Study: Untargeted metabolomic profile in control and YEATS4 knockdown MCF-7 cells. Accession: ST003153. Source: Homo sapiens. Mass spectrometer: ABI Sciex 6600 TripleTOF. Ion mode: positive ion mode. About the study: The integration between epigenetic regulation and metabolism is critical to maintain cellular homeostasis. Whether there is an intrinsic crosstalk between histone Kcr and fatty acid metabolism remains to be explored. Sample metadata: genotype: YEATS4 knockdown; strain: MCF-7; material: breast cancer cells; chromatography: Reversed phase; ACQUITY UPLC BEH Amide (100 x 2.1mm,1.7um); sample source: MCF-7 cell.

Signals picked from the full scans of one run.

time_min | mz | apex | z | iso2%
5.92 | 288.239 | 4.4e3 | 1 | -
5.92 | 145.681 | 4.2e3 | - | -
5.92 | 227.108 | 3.5e3 | - | -
5.92 | 187.114 | 2.3e3 | - | -
5.93 | 287.145 | 2.6e3 | - | -
5.93 | 60.082 | 2.2e3 | - | -
5.94 | 446.290 | 3.4e3 | 1 | -
5.94 | 246.191 | 2.7e3 | - | -
5.94 | 126.106 | 2.1e3 | - | -
5.94 | 361.152 | 1.8e3 | - | -
5.96 | 123.058 | 7.6e3 | - | -
5.96 | 389.229 | 6.9e3 | 1 | -
5.96 | 327.178 | 2.6e3 | - | -
5.96 | 388.271 | 2.6e3 | - | -
5.96 | 684.371 | 1.8e3 | - | -
5.96 | 381.096 | 1.7e3 | - | -
5.96 | 673.383 | 1.6e3 | - | -
5.96 | 127.090 | 1.6e3 | - | -
5.97 | 190.126 | 4.6e3 | - | -
5.97 | 212.107 | 4.4e3 | - | -
5.97 | 173.098 | 2.7e3 | - | -
5.97 | 882.946 | 1.6e3 | 2 | -
5.98 | 385.144 | 1.5e4 | 1 | 6
5.98 | 257.101 | 5.1e3 | - | -
5.98 | 176.134 | 2.1e3 | - | -
5.98 | 439.161 | 1.8e3 | - | -
5.99 | 132.080 | 4.8e3 | - | -
5.99 | 536.165 | 3.4e3 | - | -
5.99 | 200.047 | 2.6e3 | - | -
5.99 | 368.105 | 1.9e3 | - | -
5.99 | 704.223 | 1.9e3 | - | -
5.99 | 194.038 | 1.8e3 | - | -
6.00 | 93.047 | 1.0e4 | 1 | -
6.00 | 95.063 | 7.4e3 | - | -
6.00 | 367.080 | 6.1e3 | - | -
6.00 | 81.047 | 4.4e3 | - | -
6.00 | 136.066 | 3.8e3 | - | -
6.00 | 82.054 | 3.7e3 | - | -
6.00 | 229.127 | 2.8e3 | - | -
6.00 | 138.106 | 2.4e3 | - | -
